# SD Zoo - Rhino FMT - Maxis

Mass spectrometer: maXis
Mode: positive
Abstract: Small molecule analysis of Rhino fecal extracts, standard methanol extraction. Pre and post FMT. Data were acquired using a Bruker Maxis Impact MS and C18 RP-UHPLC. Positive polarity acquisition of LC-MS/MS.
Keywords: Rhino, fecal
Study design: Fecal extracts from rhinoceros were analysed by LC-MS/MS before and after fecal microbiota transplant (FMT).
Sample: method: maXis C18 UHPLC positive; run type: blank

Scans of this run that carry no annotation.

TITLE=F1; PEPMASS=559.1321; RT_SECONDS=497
m/z	abundance
123.043	21
123.085	8
137.058	11
158.966	6
181.085	6
195.098	8
197.083	7
209.085	9
223.094	6
237.110	8
251.129	9
253.143	7
295.155	15
297.139	6
311.152	6
427.221	6
557.289	6
559.130	100

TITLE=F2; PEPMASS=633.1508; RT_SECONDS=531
m/z	abundance
123.043	10
137.059	17
163.073	7
195.101	8
197.079	15
211.090	7
223.093	6
239.085	7
255.124	6
269.140	6
295.155	5
311.146	6
329.157	10
351.183	6
358.066	5
385.188	6
631.326	7
633.152	100

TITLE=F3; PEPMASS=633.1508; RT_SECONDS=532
m/z	abundance
73.049	3
123.043	7
137.062	3
179.065	3
195.100	5
197.081	6
209.076	3
211.099	5
239.087	3
283.114	3
295.152	3
313.157	4
323.142	4
327.151	3
329.158	4
357.074	3
425.219	3
633.149	100

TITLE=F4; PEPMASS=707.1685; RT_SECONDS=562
m/z	abundance
123.043	8
158.965	2
181.084	5
209.079	2
223.068	3
237.110	7
251.126	2
255.120	3
295.151	3
329.155	3
351.178	2
365.156	3
369.184	2
377.196	2
381.193	2
705.369	3
705.420	3
707.168	100

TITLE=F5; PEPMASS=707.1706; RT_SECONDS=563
m/z	abundance
123.042	10
137.059	9
181.086	7
195.103	5
197.079	5
237.107	4
242.850	5
263.127	4
291.161	5
295.147	6
323.150	4
329.163	4
353.160	4
369.189	4
371.210	4
705.373	5
705.467	4
707.169	100

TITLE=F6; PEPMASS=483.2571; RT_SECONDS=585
m/z	abundance
123.044	47
137.060	31
179.070	22
181.085	31
193.081	24
195.100	44
209.079	35
223.095	34
235.134	22
237.110	100
238.113	19
255.121	18
295.152	55
311.149	19
353.193	20
481.239	22
481.276	22
483.252	29

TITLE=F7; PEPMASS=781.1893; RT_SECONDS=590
m/z	abundance
123.043	18
137.058	7
181.083	8
193.084	9
197.078	7
209.077	11
226.950	8
235.131	8
237.112	7
251.122	10
253.100	9
255.120	12
267.123	9
295.152	7
323.146	8
369.190	7
411.227	8
781.186	100

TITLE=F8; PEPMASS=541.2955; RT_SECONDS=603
m/z	abundance
123.044	61
137.057	23
179.070	22
181.083	32
193.085	22
195.101	64
197.079	22
209.084	24
235.134	25
237.112	100
251.125	25
253.103	21
255.121	23
267.120	19
293.134	27
295.153	41
539.278	25
541.299	30

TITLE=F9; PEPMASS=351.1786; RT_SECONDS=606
m/z	abundance
80.949	17
90.978	12
123.043	29
179.068	25
181.083	15
193.084	17
209.077	13
221.120	13
235.095	100
235.132	12
237.109	38
291.153	17
293.137	96
294.141	18
295.154	19
349.171	19
349.204	20
351.176	50

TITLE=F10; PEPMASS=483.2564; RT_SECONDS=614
m/z	abundance
123.043	76
137.057	29
179.069	44
181.084	65
193.084	32
195.100	63
209.079	31
223.095	27
237.110	100
251.126	27
253.105	23
255.123	25
293.140	24
295.152	75
311.149	23
351.179	35
481.268	24
483.261	38

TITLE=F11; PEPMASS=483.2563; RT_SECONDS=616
m/z	abundance
123.043	93
137.057	46
163.075	21
165.053	24
179.070	49
181.085	72
193.084	33
195.100	57
209.080	33
223.093	33
235.133	33
237.110	100
251.129	21
293.136	22
295.152	77
353.195	29
481.244	24
481.266	25

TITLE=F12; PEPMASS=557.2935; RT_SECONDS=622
m/z	abundance
123.043	100
137.058	31
181.085	67
193.086	34
195.102	48
197.079	40
211.097	28
223.097	29
235.131	23
237.110	67
251.127	36
253.140	23
255.121	24
277.142	28
295.151	56
311.150	44
555.288	31
557.299	24

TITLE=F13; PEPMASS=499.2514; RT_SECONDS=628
m/z	abundance
123.042	100
137.058	33
177.090	30
179.068	58
181.085	78
183.064	24
193.084	42
195.101	39
197.079	40
209.075	24
223.093	34
235.133	37
237.109	92
251.126	37
255.122	34
267.119	27
295.152	65
309.168	32

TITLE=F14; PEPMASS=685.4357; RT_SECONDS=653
m/z	abundance
123.043	11
137.057	6
181.083	8
197.079	10
209.082	8
216.926	5
237.113	9
251.128	5
255.119	6
295.153	8
311.145	5
323.148	6
325.163	5
329.160	7
369.186	6
381.193	5
385.183	8
685.435	100

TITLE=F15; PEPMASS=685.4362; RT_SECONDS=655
m/z	abundance
123.043	6
181.083	5
195.100	5
226.953	3
237.112	6
251.126	3
255.120	5
267.122	3
295.154	4
311.148	4
325.164	3
329.161	3
341.159	3
367.174	3
369.188	3
381.189	4
385.184	3
685.436	100

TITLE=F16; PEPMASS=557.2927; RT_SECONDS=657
m/z	abundance
123.042	100
137.057	55
158.966	27
181.084	66
195.100	53
197.081	38
221.116	26
226.953	32
237.111	73
239.127	28
251.127	28
255.123	28
267.126	27
295.151	50
311.147	26
353.191	27
555.309	40
557.296	30

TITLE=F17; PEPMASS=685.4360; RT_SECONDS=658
m/z	abundance
123.042	2
137.058	1
158.965	1
181.084	3
197.077	1
209.080	2
223.094	1
226.953	2
237.109	3
251.128	1
255.122	2
295.151	1
325.163	2
329.158	1
369.190	1
381.192	1
385.189	1
685.436	100

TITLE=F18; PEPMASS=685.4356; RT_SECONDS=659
m/z	abundance
123.042	4
137.059	2
181.084	3
193.085	2
195.101	2
197.078	2
209.079	2
211.096	2
216.924	2
223.094	2
237.109	2
255.123	2
295.154	3
311.146	3
329.157	2
369.195	2
385.187	2
685.436	100

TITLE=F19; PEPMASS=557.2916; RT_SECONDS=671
m/z	abundance
123.042	74
137.058	33
158.965	28
177.090	24
179.069	28
181.084	100
195.100	56
197.079	28
223.095	28
226.954	26
235.134	29
237.111	58
251.126	32
253.143	27
295.152	56
311.147	25
555.282	25
557.295	28

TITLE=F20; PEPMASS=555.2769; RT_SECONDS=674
m/z	abundance
123.042	81
137.057	33
158.968	31
179.070	28
181.085	69
195.100	63
197.080	34
216.924	28
235.132	29
237.112	100
251.128	28
255.124	32
267.123	35
281.138	31
295.153	52
365.194	27
553.295	31
555.282	29

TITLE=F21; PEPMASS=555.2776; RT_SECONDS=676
m/z	abundance
123.044	93
137.060	31
158.966	36
179.070	37
181.085	82
193.085	49
195.100	59
197.079	33
209.080	44
223.097	33
235.131	36
237.112	100
251.127	53
255.122	36
279.125	33
295.152	55
311.148	63
553.295	40

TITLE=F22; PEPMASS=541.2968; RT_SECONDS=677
m/z	abundance
123.042	82
137.059	47
163.072	30
177.089	27
179.068	42
181.085	79
195.101	42
197.078	27
209.079	31
223.096	47
235.133	37
237.111	63
282.279	78
283.283	100
295.154	55
351.180	31
539.282	55
541.300	34

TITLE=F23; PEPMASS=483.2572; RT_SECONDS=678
m/z	abundance
123.043	56
137.058	24
165.052	17
179.069	33
179.107	17
181.086	62
195.099	37
209.080	24
221.117	16
223.096	32
235.130	27
237.111	100
251.126	19
295.154	61
351.177	20
353.193	17
481.277	24
483.255	29

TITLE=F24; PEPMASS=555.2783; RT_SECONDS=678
m/z	abundance
123.043	100
137.059	44
158.966	39
165.050	23
181.084	67
193.087	49
195.101	54
197.079	30
223.095	25
226.952	32
235.134	28
237.111	72
251.130	45
255.123	31
295.153	60
309.171	25
311.148	40
553.303	32

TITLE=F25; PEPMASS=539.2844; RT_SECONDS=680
m/z	abundance
123.042	23
181.083	24
193.084	9
195.100	16
197.078	9
209.079	10
221.115	9
223.095	8
235.134	8
237.111	33
281.298	14
282.281	100
283.284	17
293.138	9
293.174	9
295.154	19
299.307	16
353.194	10

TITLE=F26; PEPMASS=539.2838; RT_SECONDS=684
m/z	abundance
123.043	51
137.057	25
177.089	21
179.069	29
181.084	36
193.085	22
195.100	24
223.096	25
235.135	33
237.110	61
251.127	33
281.297	30
282.280	100
295.151	27
299.308	21
351.180	27
537.293	23
539.283	21

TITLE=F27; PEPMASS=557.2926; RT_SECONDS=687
m/z	abundance
123.042	72
137.059	31
158.965	32
179.069	37
181.084	100
195.101	59
197.079	49
209.080	28
226.953	53
237.111	72
251.128	43
253.142	36
255.119	33
295.152	59
311.148	45
351.181	31
369.187	28
557.292	28

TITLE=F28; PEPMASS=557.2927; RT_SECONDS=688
m/z	abundance
123.042	98
137.057	45
179.070	39
179.105	41
181.084	92
193.084	36
195.101	65
197.080	79
209.081	37
211.094	43
226.953	36
235.130	37
237.111	100
251.125	42
255.123	41
295.154	78
311.149	55
555.275	53

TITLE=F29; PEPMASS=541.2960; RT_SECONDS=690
m/z	abundance
123.043	83
137.058	25
179.070	35
181.085	60
193.084	40
195.099	34
197.079	33
209.078	42
223.096	26
237.111	100
251.123	25
281.136	24
295.153	77
311.147	22
351.179	27
353.195	22
539.282	36
541.293	24

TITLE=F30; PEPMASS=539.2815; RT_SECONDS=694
m/z	abundance
123.043	87
137.059	36
163.075	28
179.071	28
181.085	56
193.084	45
195.100	69
209.081	39
221.116	40
223.092	35
235.133	35
237.110	100
251.126	37
282.280	55
295.153	64
409.220	30
537.270	35
539.280	43

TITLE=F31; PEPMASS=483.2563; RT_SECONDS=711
m/z	abundance
123.043	100
137.059	31
179.067	51
181.085	71
193.084	30
195.101	57
197.078	27
209.082	46
223.096	49
235.130	63
237.109	98
253.142	26
293.136	29
295.154	86
351.180	27
353.197	28
481.276	39
483.254	36

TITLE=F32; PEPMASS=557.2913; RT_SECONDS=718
m/z	abundance
123.043	86
137.058	57
158.965	41
177.087	33
179.069	36
181.084	94
195.100	77
197.078	50
237.111	100
251.125	55
253.142	39
255.121	41
267.121	37
295.154	67
309.168	38
311.149	63
555.303	43
557.292	46

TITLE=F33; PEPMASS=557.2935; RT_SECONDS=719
m/z	abundance
123.043	100
137.057	41
158.965	28
177.090	34
179.066	27
181.084	76
193.084	38
195.101	67
197.079	45
223.095	40
235.132	29
237.110	85
251.125	60
255.119	30
293.170	28
295.152	50
309.168	35
555.290	32

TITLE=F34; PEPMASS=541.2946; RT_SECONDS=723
m/z	abundance
123.043	75
137.057	23
177.089	26
179.068	27
181.085	73
195.100	69
197.077	28
200.951	30
209.080	36
223.099	31
235.131	35
237.111	100
251.127	31
253.143	24
295.150	43
353.199	26
539.289	27
541.301	36

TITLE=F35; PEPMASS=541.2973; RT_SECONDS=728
m/z	abundance
123.041	32
177.088	14
179.070	16
181.083	43
193.083	18
195.099	15
197.078	14
200.953	100
237.110	38
239.122	13
251.125	14
253.143	12
279.119	13
295.154	18
311.147	18
351.179	22
409.221	13
539.284	22
